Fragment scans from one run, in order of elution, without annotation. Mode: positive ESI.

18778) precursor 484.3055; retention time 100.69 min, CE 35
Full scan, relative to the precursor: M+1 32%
**major [>50%]** 466.4333
**moderate [10-50%]** 415.1821; 424.1677; 434.8078; 440.1503; 465.5501
**minor [<10%]** 314.3495; 351.3652; 358.4283; 371.3814; 383.4132; 399.3745; 401.4438; 409.3688; 416.2832; 425.3970; 426.3991; 427.8636; 437.9948; 441.5085; 442.3369; 452.1756; 453.3718; 456.4907

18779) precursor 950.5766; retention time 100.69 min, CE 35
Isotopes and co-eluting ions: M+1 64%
**major [>50%]** 431.0302; 905.6905; 932.9333; 933.8223; 934.9892; 935.9734
**moderate [10-50%]** 326.1212; 357.4323; 532.8773; 559.6833; 682.8700; 727.9119; 741.2850; 781.9145; 792.4951; 819.7211; 820.6378; 855.8482; 875.7260; 889.4568; 890.7088; 891.6905; 892.8702; 897.4579; 904.8317; 907.8468; 915.6291; 918.9861

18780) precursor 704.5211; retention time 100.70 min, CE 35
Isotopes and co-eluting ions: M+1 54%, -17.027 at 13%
**major [>50%]** 505.5938; 660.1566; 686.5872
**moderate [10-50%]** 223.1317; 340.2662; 376.3956; 391.4565; 405.3275; 426.3972; 431.7878; 435.0313; 463.2971; 488.4242; 507.6561; 529.4620; 540.5406; 577.6237; 588.8677; 608.6852; 616.6932; 623.1630; 632.6144; 642.4892; 645.7556; 661.1756; 668.2853; 687.5901; 694.2659

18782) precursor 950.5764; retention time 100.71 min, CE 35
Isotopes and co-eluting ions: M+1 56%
**major [>50%]** 601.4470; 692.7950; 891.7516; 931.6794; 934.0159
**moderate [10-50%]** 318.1976; 360.2759; 381.2760; 568.5827; 577.5027; 591.8488; 635.6813; 654.6623; 691.7481; 695.5201; 708.7339; 721.8653; 736.8536; 759.7299; 781.8559; 803.6390; 871.5462; 873.5070; 905.7137; 918.6855; 919.5967; 922.8401; 932.6854

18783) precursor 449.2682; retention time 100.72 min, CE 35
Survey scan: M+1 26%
**major [>50%]** 299.2284; 393.2791; 419.3906; 431.3705; 434.3422
**moderate [10-50%]** 219.2206; 231.2057; 233.1418; 269.1804; 271.1452; 285.2009; 301.0732; 311.2907; 337.3166; 351.2233; 365.2841; 387.3199; 389.3028; 391.3430; 400.4050; 405.2831; 407.4410; 417.4289; 418.3953; 421.4533
**minor [<10%]** 245.0987; 309.1821; 403.3441

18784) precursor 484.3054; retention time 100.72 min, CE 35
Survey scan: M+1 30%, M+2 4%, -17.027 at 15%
**major [>50%]** 466.3614
**moderate [10-50%]** 465.4995
**minor [<10%]** 381.3873; 425.4508; 434.3278; 438.3301; 440.3662; 441.5155; 442.8720; 452.3871; 467.4861

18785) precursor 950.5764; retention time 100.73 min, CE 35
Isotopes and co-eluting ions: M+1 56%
**major [>50%]** 932.8945; 933.7915; 935.0756
**moderate [10-50%]** 431.0328; 449.2090; 453.3584; 520.2790; 586.4133; 627.4482; 635.5835; 704.0720; 741.1588; 755.7925; 791.1978; 793.1736; 793.8428; 830.7640; 836.8560; 842.6111; 849.4055; 863.2359; 864.6660; 871.6937; 895.6800; 904.8065; 915.9913; 919.6887; 936.2302

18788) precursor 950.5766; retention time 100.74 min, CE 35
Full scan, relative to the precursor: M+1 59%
**major [>50%]** 319.2953; 378.4424; 687.7153; 796.0081; 810.2780; 860.8669; 905.7514; 931.6964; 932.7176; 933.9370
**moderate [10-50%]** 485.6788; 637.8743; 639.6879; 643.3663; 671.7017; 689.2426; 721.9048; 725.8574; 732.7390; 760.0475; 767.7662; 768.5510; 779.8060; 785.2662; 811.5728; 845.7669; 889.8403; 931.0168

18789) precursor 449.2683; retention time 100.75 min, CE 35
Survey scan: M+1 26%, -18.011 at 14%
**major [>50%]** 299.1748; 337.2962; 417.3779; 419.3103; 421.3346; 431.3470; 434.3535
**moderate [10-50%]** 233.1567; 245.1860; 269.2434; 271.1500; 285.1772; 301.2293; 309.1685; 311.2546; 335.1948; 351.3318; 365.3041; 388.4158; 389.3739; 390.3412; 391.3633; 393.3030; 400.3778; 405.4562; 407.3043; 418.3383; 430.6595

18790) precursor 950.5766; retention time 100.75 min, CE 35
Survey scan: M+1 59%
**major [>50%]** 431.2335; 891.0718; 932.7844; 933.5351; 936.0892
**moderate [10-50%]** 287.0813; 307.2495; 357.4060; 425.4409; 448.3354; 499.8304; 537.6348; 579.6777; 635.1669; 727.6971; 734.9874; 748.0364; 765.0573; 810.5280; 819.9847; 861.5751; 869.6520; 897.5368; 907.0999; 907.8141; 910.1126; 919.6262; 934.2426

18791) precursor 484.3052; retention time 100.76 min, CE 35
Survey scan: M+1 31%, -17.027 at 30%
**major [>50%]** 466.3627
**moderate [10-50%]** 465.3829
**minor [<10%]** 385.3737; 416.4037; 424.4968; 425.5232; 440.4091; 442.7234; 451.5366; 452.3817; 453.3727; 456.3474

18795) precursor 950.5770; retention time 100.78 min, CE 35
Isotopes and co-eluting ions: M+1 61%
**major [>50%]** 931.7367; 932.6385; 933.9509
**moderate [10-50%]** 391.3566; 431.4991; 468.9185; 475.5375; 485.2872; 515.3756; 519.3953; 532.8130; 547.4201; 569.8937; 684.5826; 688.9667; 707.5972; 720.4691; 754.5722; 770.3295; 775.9410; 823.6566; 847.4534; 849.7599; 890.8445; 894.9079; 904.7031; 905.9432; 914.2305

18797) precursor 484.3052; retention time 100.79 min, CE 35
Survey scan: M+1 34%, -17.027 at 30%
**major [>50%]** 466.4189
**moderate [10-50%]** 465.4898
**minor [<10%]** 386.3680; 399.3542; 438.3076; 442.7337; 454.5479; 456.5279; 467.5045

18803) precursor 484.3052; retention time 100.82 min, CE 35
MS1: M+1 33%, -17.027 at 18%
**major [>50%]** 466.4575
**minor [<10%]** 426.3951; 437.3521; 439.4606; 441.3437; 442.7349; 452.5066

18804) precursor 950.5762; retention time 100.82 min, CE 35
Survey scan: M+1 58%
**major [>50%]** 932.0338; 933.8550
**moderate [10-50%]** 341.2238; 481.2256; 499.3445; 516.2793; 551.7440; 559.9380; 609.3441; 613.1872; 638.8234; 653.7559; 697.7054; 732.4302; 766.8206; 769.6274; 787.8746; 800.5197; 801.9880; 834.0466; 872.9070; 876.4977; 892.3817; 906.0920; 914.3962; 917.8755; 922.1035; 940.7681

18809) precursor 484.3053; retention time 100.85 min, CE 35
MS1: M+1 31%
**major [>50%]** 465.7424; 466.4534
**minor [<10%]** 339.1820; 399.3700; 424.8146; 426.4145; 427.3678; 435.3051; 443.0944; 452.3327; 455.5425; 456.5567

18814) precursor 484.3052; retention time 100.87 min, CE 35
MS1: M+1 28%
**major [>50%]** 465.5593; 466.4855
**minor [<10%]** 324.2829; 425.4961; 427.4162; 438.1525; 442.6867

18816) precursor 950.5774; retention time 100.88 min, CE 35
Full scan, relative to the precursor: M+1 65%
**major [>50%]** 931.8745; 932.9541
**moderate [10-50%]** 309.1150; 497.2929; 549.6937; 560.5924; 563.6241; 588.1896; 614.1771; 639.6800; 652.6127; 695.7134; 697.4976; 747.4284; 755.7170; 757.6103; 769.7446; 781.7098; 803.6380; 823.8196; 825.8998; 836.8448; 850.0444; 879.6243; 883.7408; 889.6321; 904.8019; 933.9818

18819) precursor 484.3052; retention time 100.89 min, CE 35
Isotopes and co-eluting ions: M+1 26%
**major [>50%]** 465.5515; 466.3580
**moderate [10-50%]** 442.9698
**minor [<10%]** 381.3558; 385.3315; 410.4473; 441.4145; 447.2438; 452.4221; 455.9167

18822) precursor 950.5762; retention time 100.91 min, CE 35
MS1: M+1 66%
**major [>50%]** 932.7281; 933.8113
**moderate [10-50%]** 383.4141; 417.3631; 472.9853; 529.8464; 574.9232; 603.5545; 620.5558; 623.2563; 625.9777; 637.6487; 651.4810; 684.2554; 703.6439; 741.3432; 768.3167; 794.8762; 861.8197; 888.7980; 890.5153; 891.6947; 903.7897; 904.8668; 914.4944; 922.5568; 931.5992; 934.8216

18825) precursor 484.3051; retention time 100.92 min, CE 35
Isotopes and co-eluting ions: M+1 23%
**major [>50%]** 466.3889
**moderate [10-50%]** 465.4777; 467.3329
**minor [<10%]** 424.3059; 441.4895

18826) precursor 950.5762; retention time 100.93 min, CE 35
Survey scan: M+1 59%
**major [>50%]** 931.8043; 932.8028
**moderate [10-50%]** 332.3394; 337.9358; 496.4044; 514.6116; 554.5683; 573.6702; 604.2540; 621.6123; 625.6320; 703.6441; 705.6838; 719.5698; 741.4982; 781.6168; 782.4985; 786.5113; 789.5801; 813.6440; 815.7856; 819.6620; 824.8613; 873.9084; 890.8640; 906.0468; 914.1543; 933.8810

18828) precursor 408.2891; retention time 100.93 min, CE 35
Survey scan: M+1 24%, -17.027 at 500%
**major [>50%]** 391.3181

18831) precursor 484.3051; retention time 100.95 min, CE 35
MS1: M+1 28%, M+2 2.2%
**major [>50%]** 466.3408
**moderate [10-50%]** 465.4625
**minor [<10%]** 227.2467; 283.1814; 339.3858; 346.0802; 371.3270; 401.4121; 437.6710; 447.4745; 456.4060; 467.2425

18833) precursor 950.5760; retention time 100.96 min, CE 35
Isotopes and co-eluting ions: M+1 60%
**major [>50%]** 931.8671; 933.0676
**moderate [10-50%]** 417.2972; 461.1580; 474.8041; 483.4756; 559.6437; 589.7697; 601.4183; 638.0213; 645.4989; 654.4618; 695.9647; 702.7795; 705.4167; 718.8387; 755.8721; 771.6077; 774.6799; 777.7224; 789.5709; 847.7584; 850.0228; 865.7105; 892.9293; 913.6892; 933.9841; 934.8635

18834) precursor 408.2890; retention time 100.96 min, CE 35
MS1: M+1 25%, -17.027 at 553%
**major [>50%]** 391.3082

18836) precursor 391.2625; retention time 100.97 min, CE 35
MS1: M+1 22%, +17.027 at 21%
**major [>50%]** 229.1548; 307.3159; 363.3376
**moderate [10-50%]** 159.0397; 161.1376; 173.1143; 183.1750; 201.0989; 211.0872; 225.2119; 257.2596; 281.2678; 283.2487; 297.2775; 345.3875; 373.3909
**minor [<10%]** 118.9561; 157.1201; 189.0443; 197.1871; 207.0683; 213.1989; 227.1044; 231.1562; 279.1950; 299.2993; 309.1828; 335.3276

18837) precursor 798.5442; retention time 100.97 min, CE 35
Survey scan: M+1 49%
**major [>50%]** 411.3595; 546.6140; 753.6878; 779.7157; 780.9232
**moderate [10-50%]** 292.1070; 337.1396; 393.4280; 416.1002; 467.5038; 484.4564; 501.3253; 513.0842; 528.2886; 581.3839; 586.6565; 627.8210; 628.5750; 658.7324; 669.6140; 683.0208; 691.2076; 697.0165; 702.4620; 706.8096; 723.6178; 727.2919; 738.5154

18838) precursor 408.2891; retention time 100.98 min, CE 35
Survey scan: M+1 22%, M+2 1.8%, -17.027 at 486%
**major [>50%]** 391.2984

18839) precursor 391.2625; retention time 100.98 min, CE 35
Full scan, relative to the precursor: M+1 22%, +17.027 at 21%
**major [>50%]** 229.1216; 281.1683; 307.1747; 363.3415; 364.3131
**moderate [10-50%]** 118.9690; 159.0747; 161.1428; 173.0663; 183.1043; 197.2148; 201.1446; 211.1474; 225.0979; 226.1714; 230.1342; 231.2664; 257.2016; 282.1834; 283.2155; 284.2596; 297.2567; 298.2953; 308.2175; 345.3012; 373.3241; 374.3484
**minor [<10%]** 259.2797

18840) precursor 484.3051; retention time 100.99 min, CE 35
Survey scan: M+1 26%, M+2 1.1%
**major [>50%]** 466.4136
**moderate [10-50%]** 465.4795
**minor [<10%]** 275.1884; 313.2364; 410.4171; 467.4837

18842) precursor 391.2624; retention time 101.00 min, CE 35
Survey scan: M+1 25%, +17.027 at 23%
**major [>50%]** 229.1398; 307.2191; 363.3986
**moderate [10-50%]** 159.0902; 161.0317; 183.1084; 201.1367; 211.2037; 225.2009; 231.2155; 257.2818; 281.1976; 283.2554; 297.2658; 345.4115; 373.3397
**minor [<10%]** 121.0845; 157.1209; 171.1492; 173.0469; 197.1974; 207.2004; 213.2082; 259.2186; 261.2536; 299.2968; 335.2683; 347.3328

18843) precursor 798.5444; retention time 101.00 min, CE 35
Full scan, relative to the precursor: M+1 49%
**major [>50%]** 781.3404
**moderate [10-50%]** 245.1971; 287.1082; 411.2963; 468.4667; 477.5508; 519.4999; 543.2059; 545.3403; 563.4592; 600.7497; 611.0702; 617.2313; 629.6740; 637.6468; 657.7691; 668.1221; 699.6721; 702.9877; 726.8287; 767.4844; 769.7412; 779.9102; 781.9443; 783.4512; 795.7969
**minor [<10%]** 585.2741; 759.5751

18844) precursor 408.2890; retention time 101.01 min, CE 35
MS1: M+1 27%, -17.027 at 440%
**major [>50%]** 391.2951

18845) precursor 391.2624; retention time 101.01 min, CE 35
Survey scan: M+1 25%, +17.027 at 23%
**major [>50%]** 229.0874; 281.1736; 307.1806; 363.3171; 364.3313
**moderate [10-50%]** 159.1188; 161.1362; 173.0486; 183.1714; 197.1107; 201.1301; 211.1342; 225.1502; 226.1953; 230.1046; 231.1551; 257.1873; 259.2268; 279.3376; 282.2799; 283.1998; 284.1804; 297.2532; 298.2919; 308.2451; 335.3467; 373.2934; 374.4432

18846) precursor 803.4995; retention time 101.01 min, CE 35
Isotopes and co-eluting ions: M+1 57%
**major [>50%]** 413.4158
**moderate [10-50%]** 785.0109; 785.8328
**minor [<10%]** 513.6638; 743.7172

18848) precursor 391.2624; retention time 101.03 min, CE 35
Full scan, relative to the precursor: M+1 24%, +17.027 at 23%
**major [>50%]** 229.1114; 307.2731; 363.3095
**moderate [10-50%]** 159.0998; 161.1131; 183.0498; 197.1361; 201.1680; 211.1300; 225.1795; 257.2719; 281.1810; 283.2588; 297.2703; 373.3474
**minor [<10%]** 119.0212; 121.0810; 147.0936; 173.0684; 207.1739; 213.1435; 231.2560; 233.1724; 267.1064; 299.2087; 309.2076; 335.3589; 345.3846

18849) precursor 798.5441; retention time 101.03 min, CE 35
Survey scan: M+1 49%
**major [>50%]** 769.3739; 779.7151
**moderate [10-50%]** 279.1787; 411.2896; 452.4385; 487.4975; 540.7026; 596.4814; 604.8688; 620.8621; 626.5750; 630.0288; 631.8994; 667.6221; 681.7466; 697.7951; 710.0219; 723.9442; 735.6826; 737.8264; 738.6426; 742.7161; 752.6172; 755.8591; 762.7738; 767.8208; 780.9009; 783.4244

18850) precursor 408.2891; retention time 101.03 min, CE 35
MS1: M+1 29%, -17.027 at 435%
**major [>50%]** 391.2944

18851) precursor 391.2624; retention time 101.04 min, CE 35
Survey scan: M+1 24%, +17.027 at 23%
**major [>50%]** 229.1124; 281.1636; 307.2133; 363.3218
**moderate [10-50%]** 159.0931; 161.1030; 173.1176; 183.1203; 197.1660; 201.2085; 211.2024; 225.1416; 226.1704; 230.1392; 231.1605; 257.1229; 282.2293; 283.2043; 284.2424; 297.2546; 308.2180; 364.3139; 373.3469; 374.3540
**minor [<10%]** 119.0826; 121.0556; 199.1440; 345.3467

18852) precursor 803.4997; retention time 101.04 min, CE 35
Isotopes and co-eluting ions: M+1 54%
**major [>50%]** 413.3397
**moderate [10-50%]** 687.6956; 758.6201; 785.5799
**minor [<10%]** 298.9930; 308.9606; 353.3358; 400.7784; 422.4495; 470.3239; 492.7523; 494.3471; 503.3994; 545.5504; 549.5810; 601.4691; 631.6713; 645.8134; 677.7741; 691.6519; 715.8481; 718.6878; 729.4122; 744.6646; 747.8303; 750.5607; 784.5643; 786.6049

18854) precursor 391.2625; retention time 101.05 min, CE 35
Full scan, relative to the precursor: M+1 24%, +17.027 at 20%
**major [>50%]** 229.1104; 363.3289
**moderate [10-50%]** 159.1288; 161.0569; 201.2276; 225.0846; 257.2754; 281.1824; 283.1840; 297.2612; 307.2910; 373.2821
**minor [<10%]** 118.9895; 121.0347; 134.9716; 173.1365; 183.1612; 197.1182; 199.1299; 211.2385; 213.2303; 227.0330; 231.1888; 279.2053; 299.3656; 309.2739; 335.2766; 345.2766

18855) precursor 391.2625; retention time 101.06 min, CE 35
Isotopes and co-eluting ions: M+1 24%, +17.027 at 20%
**major [>50%]** 229.0841; 281.2099; 307.1601; 308.1978; 363.3491; 364.3920
**moderate [10-50%]** 118.9595; 159.1651; 161.0894; 173.1132; 183.1299; 197.0764; 201.0483; 211.1319; 225.1174; 226.1420; 230.1165; 231.1797; 257.2746; 282.2023; 283.2245; 284.2892; 297.3384; 298.2702; 299.3176; 346.3257; 373.3106; 374.3855

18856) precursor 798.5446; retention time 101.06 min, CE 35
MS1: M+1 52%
**major [>50%]** 446.5105; 516.3907; 739.9372; 765.8141; 779.9931; 780.8555
**moderate [10-50%]** 293.7759; 399.2971; 455.2863; 497.5305; 513.4478; 523.2720; 543.6199; 577.8425; 609.6515; 645.3602; 647.7565; 650.9715; 660.7827; 669.0530; 683.5208; 708.4024; 723.6551; 752.8118; 754.9609; 761.7908; 771.1949; 781.6751

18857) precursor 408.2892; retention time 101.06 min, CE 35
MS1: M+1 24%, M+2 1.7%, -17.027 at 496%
**major [>50%]** 391.2953

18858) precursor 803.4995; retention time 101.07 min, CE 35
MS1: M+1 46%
**major [>50%]** 413.4642; 785.6337
**moderate [10-50%]** 299.2322; 411.3450; 438.2419; 479.9367; 491.4340; 499.5627; 513.5192; 534.2295; 593.5217; 620.5067; 645.3456; 661.5432; 677.6368; 689.4393; 690.7826; 719.4749; 727.4802; 745.5700; 757.8322; 759.6403; 760.8192; 784.7428; 786.7108
**minor [<10%]** 349.0952; 471.5314; 728.3768

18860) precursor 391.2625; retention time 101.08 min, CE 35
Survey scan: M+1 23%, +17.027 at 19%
**major [>50%]** 229.0906; 307.3069; 363.3817
**moderate [10-50%]** 159.0309; 161.0559; 173.0900; 182.9848; 201.1626; 225.1481; 257.2860; 281.2399; 283.3016; 297.2934; 373.2306
**minor [<10%]** 119.0802; 121.0744; 197.2325; 199.0009; 211.1322; 213.1026; 227.2142; 231.2657; 259.1704; 279.1332; 299.2894; 309.3328; 335.3541; 345.3849

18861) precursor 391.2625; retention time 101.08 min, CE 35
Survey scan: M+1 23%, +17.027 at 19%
**major [>50%]** 229.1244; 281.2513; 307.1823; 363.3188
**moderate [10-50%]** 159.1595; 161.1874; 173.1342; 183.1366; 197.1293; 201.1053; 211.2328; 225.1040; 230.1394; 231.2172; 257.2223; 282.2244; 283.1618; 284.2096; 297.2622; 308.3109; 345.2649; 364.2744; 373.3571; 374.3481
**minor [<10%]** 118.9771; 207.2523; 226.1803; 335.3216

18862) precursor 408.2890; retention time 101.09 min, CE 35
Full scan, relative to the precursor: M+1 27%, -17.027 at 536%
**major [>50%]** 391.3188
**minor [<10%]** 390.7089

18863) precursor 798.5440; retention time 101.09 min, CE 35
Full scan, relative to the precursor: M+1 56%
**major [>50%]** 780.7814; 781.6823
**moderate [10-50%]** 304.1671; 352.9847; 375.3961; 409.0545; 421.6818; 468.4971; 547.4308; 569.4938; 611.2515; 627.1767; 649.6284; 665.5461; 737.7985; 740.0522; 753.5534; 779.6943; 782.7296
**minor [<10%]** 417.8637; 514.6637; 568.0985; 604.5243; 637.7654; 641.7219; 651.5728; 698.7513; 740.7867

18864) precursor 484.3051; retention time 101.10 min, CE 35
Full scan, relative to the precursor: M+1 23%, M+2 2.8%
**major [>50%]** 466.3587
**moderate [10-50%]** 275.1790; 276.1910; 284.2018
**minor [<10%]** 283.3562; 335.1910; 410.3637; 425.4151; 452.5167; 464.7313

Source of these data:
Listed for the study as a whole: Petroselinum crispum, blank sample
Instrument: LTQ-FT (Thermo Fisher Scientific)
Sample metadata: cultivar: Paramount; tissue: root; treatment: cultivation shelf grown; organism: Petroselinum crispum
Data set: LC-MS analysis of parsley
